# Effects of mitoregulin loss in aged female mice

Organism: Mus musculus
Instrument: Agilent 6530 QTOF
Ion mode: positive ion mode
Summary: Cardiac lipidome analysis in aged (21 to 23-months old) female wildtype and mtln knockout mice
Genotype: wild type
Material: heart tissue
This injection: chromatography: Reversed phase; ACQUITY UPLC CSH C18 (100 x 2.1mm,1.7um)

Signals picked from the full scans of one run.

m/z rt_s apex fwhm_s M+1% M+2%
544.389 264 1.1e4 6 43 -
288.290 264 9.5e3 160 24 -
474.313 264 6.0e3 4 33 -
458.293 264 4.7e3 4 - -
516.333 264 4.2e3 27 - -
524.373 264 4.0e3 6 - -
362.302 264 3.4e3 4 - -
400.315 264 2.8e3 3 - -
809.542 264 2.7e3 25 62 -
1008.146 264 2.7e3 90 77 -
575.374 264 2.6e3 17 - -
517.338 264 2.5e3 31 - -
221.172 264 2.0e3 9 - -
158.963 264 1.9e3 3 - -
464.378 264 1.9e3 9 - -
140.068 264 1.2e4 4 - -
172.882 264 4.1e3 4 - -
804.838 264 4.0e3 7 125 -
604.132 264 3.9e3 9 42 -
854.554 264 3.8e3 5 63 50
279.228 264 3.1e3 3 - -
453.168 264 2.9e3 16 - -
481.352 264 2.8e3 3 - -
496.342 264 2.8e3 7 - -
377.272 264 2.7e3 5 - -
613.386 264 2.6e3 4 63 -
301.206 264 2.5e3 4 - -
884.584 264 1.7e3 5 - -
870.549 264 1.6e3 5 70 62
437.193 265 1.5e4 14 26 -
466.460 265 3.5e3 4 - -
422.325 265 3.4e3 4 - -
274.273 265 3.4e3 4 - -
603.880 265 2.9e3 7 113 -
861.553 265 2.7e3 25 53 -
398.364 265 2.2e3 3 - -
420.342 265 2.2e3 4 - -
588.380 265 1.9e3 10 - -
690.935 265 1.7e3 25 107 -
838.557 266 5.8e3 6 47 33
